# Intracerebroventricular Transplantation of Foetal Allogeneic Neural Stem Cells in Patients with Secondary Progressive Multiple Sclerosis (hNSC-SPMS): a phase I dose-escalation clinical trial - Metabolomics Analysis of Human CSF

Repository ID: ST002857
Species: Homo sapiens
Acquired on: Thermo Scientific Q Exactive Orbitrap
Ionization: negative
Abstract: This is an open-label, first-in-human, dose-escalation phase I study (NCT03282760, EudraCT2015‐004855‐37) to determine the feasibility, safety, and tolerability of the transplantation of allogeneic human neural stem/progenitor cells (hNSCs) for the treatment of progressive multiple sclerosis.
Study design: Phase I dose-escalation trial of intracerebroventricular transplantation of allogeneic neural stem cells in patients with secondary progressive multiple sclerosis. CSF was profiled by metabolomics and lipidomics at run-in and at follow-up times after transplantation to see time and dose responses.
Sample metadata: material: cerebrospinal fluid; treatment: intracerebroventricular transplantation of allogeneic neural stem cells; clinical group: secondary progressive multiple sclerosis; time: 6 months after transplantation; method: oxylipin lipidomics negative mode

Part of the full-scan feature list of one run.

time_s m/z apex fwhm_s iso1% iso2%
132 135.0441 6.4e4 150 - -
132 130.9825 3.9e4 144 - -
132 422.0707 2.8e4 2 - -
132 327.9752 2.2e4 2 - -
133 225.1129 3.4e4 32 - -
133 348.0336 2.7e4 2 - -
133 185.0997 2.4e4 2 - -
133 200.8583 2.2e4 71 - -
133 261.0152 9.1e4 3 - -
133 213.1129 5.0e4 36 - -
133 168.9885 2.9e4 13 - -
133 224.0125 2.2e4 2 - -
133 199.0971 5.3e4 49 - -
133 200.8805 2.0e4 74 - -
134 287.1508 2.2e4 32 - -
134 282.1325 2.6e4 2 - -
134 154.9952 2.3e4 45 - -
135 539.2501 1.0e5 3 35 -
135 168.0294 4.6e4 3 - -
135 283.1189 2.5e4 21 - -
135 141.0547 2.2e4 84 - -
135 229.0689 2.0e4 84 - -
135 277.0157 1.9e5 3 - -
135 329.9273 1.5e5 3 - -
135 331.9242 5.9e4 3 - -
135 309.0140 5.0e4 3 - -
135 183.1020 4.1e4 34 - -
135 495.2238 3.4e4 3 - -
135 459.9989 3.3e4 3 - -
135 283.0865 3.3e4 3 - -
135 297.9563 3.3e4 3 - -
135 197.1177 3.2e4 25 - -
135 153.0058 3.1e4 3 - -
135 278.0147 3.1e4 2 - -
135 125.0960 2.9e4 17 - -
135 286.9699 2.7e4 87 - -
135 335.9609 2.6e4 4 - -
135 269.1397 2.5e4 28 - -
135 263.0087 2.1e4 58 - -
135 535.9968 1.6e5 2 38 24
135 226.0064 1.6e5 3 - -
135 242.0377 1.5e5 3 - -
135 287.0446 1.4e5 3 - -
135 339.9560 1.3e5 3 - -
135 227.0041 1.3e5 3 - -
135 243.0357 1.3e5 3 - -
135 343.9619 8.8e4 3 - -
135 279.0128 8.1e4 3 - -
135 485.9776 7.6e4 3 37 -
135 291.0161 7.0e4 2 - -
135 296.9587 6.5e4 2 - -
135 311.0028 6.5e4 3 - -
135 340.9647 5.9e4 3 - -
135 222.6791 5.3e4 4 - -
135 365.9037 4.6e4 2 - -
135 298.9542 3.4e4 2 - -
135 507.9596 3.3e4 2 - -
135 521.0828 3.2e4 140 - -
135 331.0089 3.2e4 3 - -
135 324.9916 2.9e4 2 - -
135 342.9643 2.7e4 2 - -
135 330.9262 2.6e4 2 - -
135 364.9463 2.5e4 1 - -
135 344.9609 2.5e4 2 - -
135 367.9008 2.4e4 3 - -
135 333.9633 2.4e4 49 - -
135 204.9661 2.3e4 99 - -
136 187.0969 2.3e5 17 - -
136 223.3754 8.7e4 4 - -
136 182.9879 5.5e4 3 - -
136 285.0035 3.8e4 3 - -
136 331.0709 2.7e4 2 - -
136 149.0598 2.2e4 34 - -
136 501.0872 2.0e4 81 - -
136 240.0640 6.1e4 28 - -
136 235.9443 6.1e4 64 - -
136 257.1033 4.7e4 23 - -
136 222.6834 4.7e4 2 - -
136 731.1776 4.1e4 146 - -
136 167.0705 2.0e4 41 - -
137 150.0009 3.9e4 3 - -
137 125.8720 2.0e4 52 - -
137 382.0680 1.4e5 2 - -
137 229.9964 1.0e5 2 - -
137 216.1238 3.5e4 147 - -
137 164.9303 2.2e4 50 - -
137 225.9153 2.2e4 48 - -
138 171.1018 2.7e5 17 10 -
138 357.9243 3.5e4 49 - -
138 213.0220 3.3e4 5 - -
138 239.0900 3.6e4 10 - -
138 153.0912 3.6e4 18 - -
138 239.4457 2.2e4 5 - -
139 118.9255 6.5e4 2 - -
139 329.0737 3.6e4 2 - -
139 305.0885 3.1e4 5 - -
139 202.1079 2.0e4 11 - -
139 364.0216 8.7e4 3 - -
139 150.9878 7.4e4 3 - -
139 506.0370 6.3e4 3 - -
139 261.5396 6.0e4 2 - -
139 259.0828 5.8e4 5 - -
139 351.1304 5.0e4 3 - -
139 341.0647 4.7e4 3 - -
139 168.1022 4.4e4 101 - -
139 243.0879 3.2e4 4 - -
139 260.6620 3.1e4 2 - -
139 576.1159 3.0e4 2 - -
139 487.1829 2.7e4 2 - -
139 192.0661 2.7e4 2 - -
139 302.0053 2.6e4 4 - -
139 432.0090 2.4e4 2 - -
139 260.6550 2.4e4 2 - -
139 351.0683 2.3e4 2 - -
139 567.0887 2.2e4 91 - -
139 313.1661 2.1e4 18 - -
139 290.9406 2.0e4 9 - -
139 153.0548 2.0e4 24 - -
139 297.0752 2.5e5 3 9 40
139 406.0210 6.9e4 3 - -
139 405.1919 6.9e4 2 - -
139 361.0236 6.0e4 3 - -
139 329.1762 5.0e4 2 - -
139 323.0543 4.0e4 3 - -
139 363.0238 3.4e4 3 - -
139 232.9883 2.7e4 71 - -
139 395.9920 2.3e4 2 - -
139 387.9604 2.3e4 3 - -
139 303.0032 2.2e4 3 - -
140 301.0059 1.5e5 4 - -
140 300.0256 8.7e4 3 - -
140 301.0234 7.1e4 3 - -
140 224.0614 6.1e4 27 - -
140 303.1453 4.7e4 4 - -
140 282.9948 2.6e4 5 - -
140 316.9482 2.0e4 36 - -
140 118.9256 6.4e4 4 - -
140 353.0139 2.9e4 3 - -
141 179.9851 2.0e4 2 - -
141 257.1396 5.5e4 20 - -
141 647.1292 2.0e4 80 - -
141 552.1490 2.3e4 78 - -
141 179.9356 2.0e4 64 - -
142 407.2078 1.6e5 2 26 -
142 183.0040 1.3e5 6 - -
142 331.1919 2.6e4 2 - -
142 199.0219 2.0e4 64 - -
142 253.0695 2.1e4 5 - -
143 185.0818 5.4e4 103 - -
143 245.1396 3.4e4 15 - -
143 226.9971 3.1e4 71 - -
143 645.1310 3.1e4 94 - -
143 428.0929 2.6e4 2 - -
144 411.1581 1.9e5 4 26 28
144 283.1555 2.3e4 20 - -
144 465.2127 2.0e4 3 - -
144 185.0422 2.7e4 93 - -
145 659.1566 2.0e4 61 - -
145 357.0076 9.2e4 3 - -
145 309.0141 4.7e4 3 - -
145 377.9296 4.3e4 2 - -
145 331.0709 2.7e4 3 - -
145 344.9602 2.4e4 2 - -
145 352.9862 2.1e4 1 - -
145 535.9968 2.6e5 2 39 24
145 226.0065 1.7e5 3 - -
145 242.0377 1.7e5 2 - -
145 227.0041 1.4e5 3 - -
145 243.0357 1.3e5 3 - -
145 291.0161 1.3e5 3 - -
145 343.9620 1.1e5 3 - -
145 277.0157 1.0e5 3 - -
145 385.9617 8.6e4 2 - -
145 331.0090 8.2e4 3 - -
145 375.9328 8.2e4 3 - -
145 340.9640 7.5e4 2 - -
145 287.0448 7.0e4 3 - -
145 118.9256 6.5e4 3 - -
145 485.9778 6.3e4 3 38 -
145 594.1233 4.8e4 112 - -
145 551.1482 4.4e4 90 - -
145 279.0128 4.2e4 2 - -
145 283.0862 3.4e4 3 - -
145 342.9644 3.4e4 3 - -
145 383.9822 3.0e4 3 - -
145 333.9334 2.9e4 2 - -
145 270.1716 2.9e4 2 - -
145 459.9991 2.5e4 2 - -
145 335.9607 2.2e4 19 - -
145 330.9354 2.0e4 1 - -
146 371.0662 7.8e4 149 - -
146 365.9038 7.3e4 3 28 85
146 730.1796 6.5e4 100 - -
146 222.6799 5.6e4 4 - -
146 500.0904 3.9e4 84 - -
146 447.0643 3.7e4 79 - -
146 145.9298 3.2e4 42 - -
146 756.0742 2.5e4 2 - -
146 236.9120 2.5e4 71 - -
146 329.9274 2.2e4 2 - -
